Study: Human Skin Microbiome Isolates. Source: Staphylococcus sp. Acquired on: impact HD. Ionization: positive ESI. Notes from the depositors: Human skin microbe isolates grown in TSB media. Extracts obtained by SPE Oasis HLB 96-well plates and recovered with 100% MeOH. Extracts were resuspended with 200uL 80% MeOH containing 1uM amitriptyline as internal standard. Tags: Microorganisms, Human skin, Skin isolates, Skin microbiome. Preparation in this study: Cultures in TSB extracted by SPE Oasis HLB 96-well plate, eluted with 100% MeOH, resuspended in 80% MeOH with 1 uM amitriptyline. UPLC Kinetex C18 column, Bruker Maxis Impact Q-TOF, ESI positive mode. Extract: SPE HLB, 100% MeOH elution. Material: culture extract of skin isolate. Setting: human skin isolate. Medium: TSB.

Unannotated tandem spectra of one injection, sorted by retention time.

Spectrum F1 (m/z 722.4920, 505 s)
495.262 , 11 | 496.265 , 4 | 551.328 , 10 | 552.330 , 4 | 607.390 , 9 | 608.393 , 4 | 663.455 , 5 | 664.457 , 3 | 685.437 , 100 | 686.441 , 36

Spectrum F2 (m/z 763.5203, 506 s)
101.037 , 100 | 102.096 , 12 | 194.982 , 9 | 495.259 , 18 | 496.269 , 7 | 551.330 , 23 | 607.399 , 23 | 608.397 , 12 | 663.462 , 16 | 664.461 , 10

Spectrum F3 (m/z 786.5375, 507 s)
105.038 , 25 | 122.067 , 31 | 124.057 , 100 | 495.264 , 46 | 496.266 , 17 | 551.327 , 55 | 552.328 , 23 | 607.391 , 45 | 608.394 , 22 | 663.452 , 30

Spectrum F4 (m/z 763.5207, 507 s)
101.038 , 100 | 102.095 , 11 | 194.980 , 6 | 495.264 , 14 | 551.327 , 17 | 552.332 , 8 | 607.390 , 21 | 608.395 , 9 | 663.457 , 13 | 664.456 , 7

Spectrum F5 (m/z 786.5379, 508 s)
105.037 , 29 | 122.066 , 35 | 124.057 , 100 | 495.262 , 45 | 496.266 , 15 | 551.326 , 48 | 552.329 , 24 | 607.390 , 46 | 608.393 , 20 | 663.456 , 31

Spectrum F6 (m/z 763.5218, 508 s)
101.038 , 100 | 102.095 , 6 | 194.982 , 9 | 495.260 , 18 | 496.268 , 5 | 497.275 , 5 | 551.326 , 16 | 607.393 , 11 | 608.394 , 8 | 663.457 , 10

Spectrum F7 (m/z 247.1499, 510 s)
65.995 , 3 | 83.023 , 5 | 107.028 , 12 | 120.050 , 6 | 124.057 , 100 | 125.061 , 6 | 148.060 , 27 | 149.062 , 3 | 165.088 , 9 | 206.121 , 2

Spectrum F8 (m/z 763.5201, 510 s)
101.038 , 100 | 102.094 , 9 | 194.980 , 14 | 495.263 , 14 | 496.262 , 9 | 551.330 , 12 | 552.331 , 9 | 607.390 , 17 | 608.392 , 8 | 663.454 , 11

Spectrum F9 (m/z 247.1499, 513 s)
83.023 , 3 | 107.028 , 7 | 124.057 , 100 | 125.061 , 4 | 148.061 , 23 | 165.089 , 11

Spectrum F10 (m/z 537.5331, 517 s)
90.942 , 3 | 256.247 , 4 | 281.280 , 13 | 282.265 , 100 | 283.267 , 22 | 284.273 , 3 | 299.293 , 20 | 300.297 , 3 | 311.289 , 3

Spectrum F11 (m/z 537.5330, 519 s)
281.280 , 13 | 282.265 , 100 | 283.268 , 21 | 284.277 , 3 | 299.293 , 13 | 300.294 , 5 | 311.283 , 3

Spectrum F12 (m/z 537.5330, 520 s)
90.942 , 2 | 256.250 , 2 | 281.281 , 14 | 282.265 , 100 | 283.269 , 25 | 284.274 , 4 | 299.293 , 19 | 300.293 , 3

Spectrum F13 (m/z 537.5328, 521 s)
256.245 , 2 | 281.281 , 12 | 282.265 , 100 | 283.268 , 23 | 284.277 , 3 | 299.293 , 13 | 300.295 , 4 | 537.532 , 2

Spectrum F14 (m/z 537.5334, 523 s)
90.941 , 4 | 158.939 , 3 | 196.971 , 2 | 256.246 , 3 | 281.280 , 21 | 282.265 , 100 | 283.269 , 18 | 284.277 , 3 | 299.295 , 14 | 300.292 , 5

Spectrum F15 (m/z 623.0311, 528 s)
331.945 , 12 | 393.964 , 25 | 413.969 , 14 | 415.964 , 12 | 455.983 , 17 | 475.989 , 28 | 477.986 , 40 | 540.002 , 100 | 558.015 , 30 | 623.033 , 88

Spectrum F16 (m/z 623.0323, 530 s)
331.941 , 13 | 393.960 , 21 | 413.972 , 11 | 415.966 , 13 | 455.981 , 19 | 475.991 , 28 | 477.985 , 40 | 540.004 , 100 | 558.015 , 29 | 623.030 , 94

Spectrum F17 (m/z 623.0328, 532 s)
331.944 , 17 | 393.961 , 17 | 413.969 , 13 | 455.981 , 30 | 475.987 , 28 | 477.986 , 32 | 540.004 , 100 | 541.008 , 15 | 558.015 , 33 | 623.031 , 83

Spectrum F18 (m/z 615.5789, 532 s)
613.572 , 2 | 615.580 , 100

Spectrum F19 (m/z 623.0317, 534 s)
393.965 , 34 | 413.971 , 10 | 415.965 , 12 | 455.983 , 20 | 475.990 , 31 | 477.986 , 42 | 540.002 , 100 | 541.004 , 11 | 558.014 , 39 | 623.031 , 98

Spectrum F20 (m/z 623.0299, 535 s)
331.941 , 24 | 393.966 , 22 | 415.961 , 18 | 455.985 , 16 | 475.989 , 27 | 477.986 , 36 | 540.005 , 100 | 541.002 , 14 | 558.015 , 25 | 623.032 , 88

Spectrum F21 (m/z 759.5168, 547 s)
156.971 , 5 | 158.938 , 12 | 176.972 , 7 | 194.981 , 100 | 195.984 , 5 | 198.955 , 6 | 226.932 , 13 | 565.518 , 18 | 566.524 , 6 | 759.517 , 17

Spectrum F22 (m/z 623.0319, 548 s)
331.945 , 15 | 393.962 , 26 | 413.970 , 16 | 415.964 , 12 | 455.984 , 22 | 475.988 , 20 | 477.985 , 35 | 540.004 , 100 | 558.013 , 38 | 623.031 , 83

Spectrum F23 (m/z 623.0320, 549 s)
331.943 , 12 | 393.962 , 21 | 413.969 , 11 | 415.964 , 15 | 455.981 , 18 | 475.988 , 22 | 477.985 , 41 | 540.004 , 100 | 558.013 , 28 | 623.032 , 87

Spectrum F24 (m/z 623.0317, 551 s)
331.944 , 13 | 393.963 , 20 | 413.970 , 15 | 415.966 , 16 | 455.981 , 22 | 475.990 , 28 | 477.986 , 38 | 540.004 , 100 | 558.017 , 34 | 623.031 , 96

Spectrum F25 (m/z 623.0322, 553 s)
331.945 , 13 | 393.962 , 23 | 415.964 , 11 | 455.984 , 22 | 475.989 , 24 | 477.985 , 48 | 540.004 , 98 | 541.004 , 11 | 558.015 , 29 | 623.032 , 100

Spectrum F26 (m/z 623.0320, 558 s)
331.941 , 9 | 393.963 , 25 | 413.970 , 14 | 415.964 , 10 | 455.983 , 15 | 475.988 , 23 | 477.984 , 39 | 540.003 , 93 | 558.014 , 31 | 623.032 , 100

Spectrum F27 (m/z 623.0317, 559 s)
331.942 , 17 | 393.963 , 25 | 413.970 , 17 | 415.965 , 14 | 455.983 , 23 | 475.989 , 25 | 477.984 , 39 | 540.003 , 100 | 558.015 , 35 | 623.031 , 98

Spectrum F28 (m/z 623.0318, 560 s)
331.943 , 14 | 393.963 , 23 | 413.969 , 17 | 415.964 , 17 | 455.982 , 18 | 475.989 , 23 | 477.985 , 37 | 540.004 , 100 | 558.015 , 39 | 623.032 , 80

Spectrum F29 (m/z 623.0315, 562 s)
331.943 , 14 | 393.962 , 23 | 413.971 , 16 | 415.965 , 14 | 455.982 , 22 | 475.989 , 19 | 477.985 , 39 | 540.003 , 100 | 558.015 , 33 | 623.030 , 91

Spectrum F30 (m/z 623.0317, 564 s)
331.942 , 11 | 393.962 , 21 | 413.972 , 12 | 415.966 , 12 | 455.982 , 19 | 475.989 , 20 | 477.985 , 36 | 540.004 , 100 | 558.014 , 33 | 623.033 , 87
